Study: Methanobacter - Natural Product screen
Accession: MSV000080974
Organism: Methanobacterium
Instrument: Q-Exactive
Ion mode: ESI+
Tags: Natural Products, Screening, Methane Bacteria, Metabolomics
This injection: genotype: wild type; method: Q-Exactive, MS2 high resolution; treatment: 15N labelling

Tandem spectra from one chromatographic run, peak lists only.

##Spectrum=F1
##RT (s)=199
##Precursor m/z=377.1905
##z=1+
m/z;Intensität
372.9573;460
239.1255;693
209.1150;645
197.1147;653
195.0992;5347
193.0834;462
183.0992;565
181.0835;3511
177.0885;2583
165.0886;10000
163.0730;4011
153.0886;4590
151.0730;5845
139.0730;858

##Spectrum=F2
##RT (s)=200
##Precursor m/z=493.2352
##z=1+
m/z;Intensität
447.0904;501
431.1991;2573
337.1594;6021
323.1438;1385
293.1330;3528
261.1070;7153
249.1071;10000
237.1072;583
217.0812;970
205.0811;2891
193.0809;1172
161.0547;951

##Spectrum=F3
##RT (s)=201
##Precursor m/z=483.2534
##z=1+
m/z;Intensität
283.1509;5527
253.1406;2859
209.1147;619
207.0990;10000
195.0989;4260
183.0991;625
177.0884;6831
165.0883;3706
163.0728;659
153.0883;3328
151.0727;2004
149.0859;987
139.0727;1935
91.9270;702

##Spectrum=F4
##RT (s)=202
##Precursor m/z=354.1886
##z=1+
m/z;Intensität
354.1886;10000
343.7326;499
341.9919;492
310.1615;1031
307.1889;488
290.1355;572
278.1357;1863
259.1608;507
258.1443;478
214.0835;8462
178.0344;462
168.9319;483
110.1356;510
86.0600;551

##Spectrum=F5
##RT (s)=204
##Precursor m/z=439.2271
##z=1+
m/z;Intensität
345.1646;2448
304.3398;746
301.1375;864
289.1375;802
207.0991;3040
195.0989;7368
183.0992;745
181.0832;2849
177.0885;2549
165.0884;6777
163.0728;2063
153.0884;5669
151.0728;10000
139.0727;7881

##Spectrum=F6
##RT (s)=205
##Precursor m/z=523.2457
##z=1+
m/z;Intensität
431.1988;2871
399.1727;994
337.1594;1147
293.1328;2417
261.1068;9248
249.1071;10000
237.1071;1176
217.0811;948
205.0810;2074

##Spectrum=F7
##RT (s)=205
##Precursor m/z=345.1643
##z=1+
m/z;Intensität
345.1646;555
207.0990;995
195.0990;7754
193.0833;1238
181.0833;4075
177.0884;2957
165.0884;9004
153.0884;10000

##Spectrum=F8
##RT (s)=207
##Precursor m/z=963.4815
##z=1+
m/z;Intensität
957.7572;404
925.7853;444
818.4286;459
652.7621;414
463.2256;789
431.1995;424
337.1596;10000
325.1597;2225
293.1330;1133
261.1073;701

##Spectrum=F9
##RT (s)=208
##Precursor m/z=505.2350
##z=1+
m/z;Intensität
419.0794;479
359.8859;466
337.9198;471
331.3866;508
291.6890;508
291.1175;10000
287.7625;526
279.1175;8657
275.9085;509
259.0917;2203
249.1074;3054
247.0916;3362
217.9288;507
204.1992;482

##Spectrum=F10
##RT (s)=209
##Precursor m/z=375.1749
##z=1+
m/z;Intensität
375.1748;668
363.1314;551
265.1263;552
225.1094;952
213.1095;1998
195.0988;4771
181.0833;2140
179.0676;643
177.0882;831
165.0883;10000
163.0727;2925
153.0882;3887
151.0726;5479
91.9276;963

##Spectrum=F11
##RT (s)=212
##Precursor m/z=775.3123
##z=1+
m/z;Intensität
497.1942;1887
479.1828;2744
355.1415;3333
319.1072;2656
261.1144;3528
213.0784;3833
197.0806;3352
189.0805;5835
179.0832;3176
161.0857;2343
161.0597;2023
141.0441;2915
131.0621;3342
101.0493;10000

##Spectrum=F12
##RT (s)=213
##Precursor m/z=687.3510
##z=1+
m/z;Intensität
564.6704;457
526.3857;444
508.0187;457
493.2724;453
487.1530;424
437.4620;459
355.1708;2854
325.1598;3267
293.1331;10000
208.1620;459
192.1871;428
180.1384;493
172.2006;424
91.9271;681

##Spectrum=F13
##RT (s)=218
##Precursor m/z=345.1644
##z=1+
m/z;Intensität
345.1649;630
207.0992;995
195.0992;8594
193.0835;1056
183.0992;467
181.0835;4053
177.0886;2593
165.0886;8540
153.0885;10000

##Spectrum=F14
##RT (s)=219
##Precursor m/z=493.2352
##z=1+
m/z;Intensität
367.1707;10000
355.1708;1170
337.1597;2452
293.1331;1027
261.1072;1094
249.1073;3665
161.0548;447
149.0549;476

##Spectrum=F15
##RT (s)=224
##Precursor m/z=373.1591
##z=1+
m/z;Intensität
223.0941;2351
207.0991;711
195.0990;905
193.0834;1749
181.0833;1020
177.0885;802
165.0885;4956
163.0728;1242
153.0884;744
151.0728;10000

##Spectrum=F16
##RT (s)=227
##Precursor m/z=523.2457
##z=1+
m/z;Intensität
397.1808;10000
385.1809;728
367.1702;4316
355.1703;622
337.1589;941
323.1436;1058
305.1326;870
293.1327;1443
291.1171;1098
261.1067;1028
249.1069;1748
205.0808;676
161.0547;697

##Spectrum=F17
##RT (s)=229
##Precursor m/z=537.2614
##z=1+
m/z;Intensität
537.2618;467
475.2250;1547
389.1588;511
337.1592;10000
293.1329;3127
261.1069;2094
249.1070;3223
237.1073;553
205.0810;1229

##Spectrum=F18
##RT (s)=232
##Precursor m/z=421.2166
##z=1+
m/z;Intensität
253.1410;8740
241.1411;2939
237.1098;3152
225.1099;5664
209.1149;6362
207.0992;7725
197.1148;1968
195.0992;10000
193.1199;2216
181.0835;3396
179.1043;7729
177.0886;3162
167.1043;3562
165.0886;7510

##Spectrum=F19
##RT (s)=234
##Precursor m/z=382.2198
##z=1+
m/z;Intensität
382.2203;10000
338.1936;1722
318.1673;180
306.1670;1255
274.1411;464
262.1411;153
254.1149;215
244.1306;290
242.1151;1541
230.1152;222
69.0451;97

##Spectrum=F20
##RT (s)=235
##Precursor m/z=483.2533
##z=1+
m/z;Intensität
357.1647;3193
253.1409;2742
239.1253;1904
225.1098;2213
209.1148;2140
207.0992;7998
195.0991;9849
183.0991;2595
181.0834;1790
177.0885;4072
165.0886;10000
163.0729;2397
153.0885;4434
151.0729;2495

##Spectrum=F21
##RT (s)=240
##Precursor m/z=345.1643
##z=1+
m/z;Intensität
345.1650;555
287.1461;534
207.0990;665
195.0991;9160
193.0835;1437
181.0834;4060
177.0885;2362
165.0885;8062
153.0885;10000
151.0728;994

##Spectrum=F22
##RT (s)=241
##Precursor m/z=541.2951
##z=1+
m/z;Intensität
283.1511;3518
207.0991;10000
195.0990;1954
177.0885;8198
165.0885;1947

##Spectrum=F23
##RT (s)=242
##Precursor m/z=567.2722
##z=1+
m/z;Intensität
475.2253;3855
443.1986;613
337.1594;10000
325.1595;3091
293.1329;1399
261.1069;1669
249.1071;3928
217.0812;432
205.0812;635
173.0548;1004

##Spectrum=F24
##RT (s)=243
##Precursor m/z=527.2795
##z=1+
m/z;Intensität
283.1511;2666
253.1409;950
239.1254;2133
225.1099;2654
223.1306;7476
209.1150;841
207.0992;10000
195.0991;7764
193.0834;1064
179.1042;959
177.0886;7705
165.0886;7261
163.0729;5903
151.0730;3777

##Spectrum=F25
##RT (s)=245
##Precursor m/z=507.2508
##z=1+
m/z;Intensität
369.1863;5210
337.1596;10000
325.1597;476
293.1332;922
249.1072;1294
161.0549;2820

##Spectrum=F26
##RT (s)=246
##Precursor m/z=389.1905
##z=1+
m/z;Intensität
343.0997;1284
239.1253;1431
237.1095;1174
225.1097;1492
209.1148;2430
207.0992;4807
195.0991;2844
193.0835;1125
181.0835;1781
179.1041;1536
177.0885;4490
167.1042;2279
165.0885;10000
163.0728;1497

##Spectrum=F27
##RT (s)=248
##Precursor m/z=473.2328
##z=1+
m/z;Intensität
473.2332;5815
461.3169;596
447.2773;555
443.2229;3474
413.8840;564
413.4143;637
411.1966;2178
381.1861;869
337.1593;10000
311.2008;569
304.3317;626
261.1071;678
165.0885;641
91.9277;875

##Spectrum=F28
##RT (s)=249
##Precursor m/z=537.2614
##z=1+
m/z;Intensität
475.2251;2656
367.1703;10000
355.1703;2971
337.1591;9771
325.1593;1418
323.1437;1145
293.1328;4441
265.1019;452
261.1068;6006
249.1070;5293
237.1071;1161
205.0810;3835
173.0547;923
161.0546;1600

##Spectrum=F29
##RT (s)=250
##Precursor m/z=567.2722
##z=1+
m/z;Intensität
475.2248;1876
443.1987;583
367.1703;10000
355.1703;897
337.1593;3323
325.1594;2524
323.1433;945
293.1329;2185
281.1329;531
261.1069;2048
249.1070;3320
237.1071;745
205.0810;1917
173.0548;1039

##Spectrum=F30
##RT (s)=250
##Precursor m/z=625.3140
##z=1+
m/z;Intensität
443.2224;473
411.1965;10000
399.1965;2957
367.1703;567
337.1593;2057
323.1437;1083
311.1433;416
249.1069;999

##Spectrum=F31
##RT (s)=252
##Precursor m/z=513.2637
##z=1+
m/z;Intensität
357.1649;4226
269.1355;3635
239.1253;5483
225.1097;2418
223.1305;1345
209.1147;1266
207.0991;9082
195.0990;9033
183.0991;3201
179.1043;1142
177.0884;5693
165.0885;10000
163.0728;6152
151.0728;4478

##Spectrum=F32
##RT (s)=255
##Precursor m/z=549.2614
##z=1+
m/z;Intensität
369.1858;3899
337.1594;8291
203.0652;10000

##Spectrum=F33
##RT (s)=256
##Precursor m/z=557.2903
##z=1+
m/z;Intensität
493.9039;800
429.1890;831
302.8615;749
283.1512;1416
269.1356;3604
239.1255;1312
225.1097;1031
207.0990;10000
195.0991;6548
177.0885;6104
165.0887;4329
163.0728;5786
151.0728;4424
127.1288;849

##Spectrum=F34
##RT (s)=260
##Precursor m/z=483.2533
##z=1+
m/z;Intensität
283.1511;2974
269.1355;1261
239.1254;620
225.1098;750
207.0990;10000
197.1147;453
195.0991;2448
183.0990;1582
177.0884;4807
165.0884;3435
163.0727;739
153.0884;2656
151.0728;3167
139.0728;599

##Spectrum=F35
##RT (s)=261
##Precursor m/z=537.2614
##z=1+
m/z;Intensität
475.2249;2445
399.1964;703
369.1852;750
367.1701;4236
337.1592;9268
325.1593;648
293.1328;4253
261.1068;5435
249.1070;10000
237.1071;1675
205.0809;3057
177.0884;624
165.0885;630
161.0547;1775

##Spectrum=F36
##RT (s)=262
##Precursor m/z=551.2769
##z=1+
m/z;Intensität
551.2776;3364
337.1595;10000
325.1594;2113
293.1332;3879
263.1226;630
261.1071;3206
249.1072;2571
207.0991;643
205.0811;4731
177.0886;906
175.0704;749
173.0551;656
153.0885;650
151.0729;801

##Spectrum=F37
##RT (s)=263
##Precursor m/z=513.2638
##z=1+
m/z;Intensität
357.1649;1969
287.1461;5679
243.1202;4258
239.1255;1602
225.1098;1630
211.0941;10000
207.0993;7666
195.0992;5186
181.0835;4580
177.0886;6064
167.0678;2162
165.0886;5806
163.0730;3247
151.0729;2935

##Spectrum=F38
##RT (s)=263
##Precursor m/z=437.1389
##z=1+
m/z;Intensität
437.1393;2644
391.1342;2925
273.0786;3994
259.0630;4307
257.0837;4419
245.0838;2583
217.0760;3975
189.0808;6167
187.0655;2778
159.0573;3606
147.0573;9141
145.0417;10000
133.0416;5039
131.0623;7134

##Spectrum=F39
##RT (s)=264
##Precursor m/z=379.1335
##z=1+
m/z;Intensität
338.1629;10000
338.1569;1406
337.1597;1508
333.1149;1051
315.1039;970
243.0681;981
231.0552;626
203.0602;1658
121.0416;1255

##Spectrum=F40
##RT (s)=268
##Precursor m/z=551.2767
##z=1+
m/z;Intensität
337.1599;10000
325.1599;2805
293.1334;2957
249.1074;5088
237.1076;648
205.0814;1561

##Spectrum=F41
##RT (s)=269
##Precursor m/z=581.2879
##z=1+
m/z;Intensität
337.1598;10000
325.1598;1862
293.1333;1462
249.1074;2678
237.1075;544
205.0813;855

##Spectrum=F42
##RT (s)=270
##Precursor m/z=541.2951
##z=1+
m/z;Intensität
283.1513;3289
253.1410;517
207.0993;10000
195.0992;1533
177.0887;7202
165.0887;1338
151.0730;981

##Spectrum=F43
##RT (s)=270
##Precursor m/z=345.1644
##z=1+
m/z;Intensität
345.1647;661
207.0994;1609
195.0993;8110
193.0836;1375
183.0993;959
181.0836;4775
177.0887;3962
165.0887;8960
163.0730;676
153.0887;10000
151.0731;1981

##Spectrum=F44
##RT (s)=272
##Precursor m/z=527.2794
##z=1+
m/z;Intensität
283.1511;1578
269.1356;1993
239.1253;2202
227.1254;643
209.1147;502
207.0991;10000
195.0990;4434
177.0885;6211
165.0885;3025
163.0729;3313
153.0885;907
151.0729;1011

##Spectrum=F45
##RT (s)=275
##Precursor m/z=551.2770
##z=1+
m/z;Intensität
412.1795;712
369.1859;879
367.1703;1021
355.1704;772
337.1595;10000
325.1593;2791
293.1330;6118
281.1329;1204
261.1071;1815
249.1071;7842
205.0812;1227

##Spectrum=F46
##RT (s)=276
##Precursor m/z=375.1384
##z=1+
m/z;Intensität
245.0836;4788
243.0679;522
131.0623;10000
127.0287;1020
119.0623;1205

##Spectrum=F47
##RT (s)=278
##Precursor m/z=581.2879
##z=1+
m/z;Intensität
519.2517;1190
487.2257;785
337.1597;10000
325.1596;2122
293.1332;1357
261.1071;904
249.1073;7256
237.1074;750
217.0813;2256
205.0812;703

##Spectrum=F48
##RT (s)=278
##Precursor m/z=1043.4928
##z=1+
m/z;Intensität
413.2099;992
301.1198;3623
283.1095;7451
267.1489;1327
261.1128;1265
243.1018;10000
215.1072;1476
199.1228;4187
171.1279;5605
135.0442;961
121.0649;1377
103.0651;1146
85.0417;1014
73.0782;1170

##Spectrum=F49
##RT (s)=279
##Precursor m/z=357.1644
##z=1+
m/z;Intensität
207.0992;1081
195.0992;3557
177.0886;1558
165.0886;10000

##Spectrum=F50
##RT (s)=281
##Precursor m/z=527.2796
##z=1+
m/z;Intensität
283.1511;1519
269.1356;1581
253.1409;1191
239.1254;4087
237.1097;1436
225.1098;3728
223.1305;6499
209.1148;1614
207.0992;10000
195.0991;9829
177.0886;6748
165.0885;9414
163.0729;6494
151.0729;3335

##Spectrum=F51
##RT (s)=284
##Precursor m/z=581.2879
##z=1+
m/z;Intensität
399.1967;423
367.1706;10000
355.1705;2284
337.1595;3438
325.1594;847
323.1439;1237
293.1329;2925
279.1174;503
263.1226;542
261.1070;896
249.1071;5825
237.1073;923
217.0811;754
205.0811;1421

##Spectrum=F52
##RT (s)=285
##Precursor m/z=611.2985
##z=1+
m/z;Intensität
519.2516;1669
487.2253;624
369.1862;632
367.1706;8770
355.1706;1296
337.1595;10000
325.1596;1527
323.1439;720
293.1331;2751
261.1071;1656
249.1072;6479
237.1073;1104
217.0813;1121
205.0811;1627

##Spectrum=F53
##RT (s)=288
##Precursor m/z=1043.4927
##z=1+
m/z;Intensität
413.2104;416
301.1200;5449
299.1878;1195
283.1095;7485
267.1488;1277
261.1127;1277
243.1020;10000
229.1101;424
215.1073;458
199.1229;5591
171.1279;6499
149.0838;862
103.0652;1082
73.0782;1105

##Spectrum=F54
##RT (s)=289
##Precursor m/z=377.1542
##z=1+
m/z;Intensität
181.0835;412
171.0574;493
165.0886;1022
153.0885;406
151.0728;778
131.0624;10000

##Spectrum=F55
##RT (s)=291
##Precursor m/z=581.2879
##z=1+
m/z;Intensität
519.2513;1599
369.1862;498
367.1707;573
337.1594;9146
325.1594;7207
293.1330;2343
281.1330;1721
279.1172;1631
261.1070;2468
249.1071;10000
217.0813;969
205.0810;1467

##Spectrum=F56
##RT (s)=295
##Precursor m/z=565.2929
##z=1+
m/z;Intensität
383.2019;2734
369.1863;586
351.1756;3738
339.1757;1084
337.1595;10000
325.1595;864
307.1485;1000
293.1331;1638
263.1227;1489
249.1071;2400
219.0969;444
205.0811;1863

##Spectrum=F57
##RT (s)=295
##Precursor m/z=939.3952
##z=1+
m/z;Intensität
325.1563;2644
307.1326;2920
261.1147;5410
213.0786;5542
189.0808;4585
175.0755;2678
161.0860;2427
147.0805;4402
143.0470;2852
141.0444;3074
135.0441;2268
131.0623;2986
121.0649;4434
101.0495;10000

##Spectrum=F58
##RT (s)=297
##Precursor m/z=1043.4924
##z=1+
m/z;Intensität
301.1197;4556
299.1876;1311
283.1093;6851
273.1251;999
267.1487;1362
261.1126;1602
243.1017;10000
215.1070;1130
199.1227;5713
171.1278;5684
121.0649;1076
103.0652;1276
85.0416;1010
73.0781;1072

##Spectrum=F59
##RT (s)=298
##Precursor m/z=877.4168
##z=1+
m/z;Intensität
301.1197;2576
283.1095;3967
273.1254;645
261.1126;674
243.1018;10000
215.1072;960
199.1227;2130
189.0788;679
171.1278;2397
149.0837;674
103.0652;2032
85.0417;1123
73.0782;581
71.0626;726

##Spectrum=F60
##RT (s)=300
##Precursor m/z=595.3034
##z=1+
m/z;Intensität
533.2681;635
369.1862;2903
337.1596;10000
293.1330;991
261.1071;1610
249.1071;2627
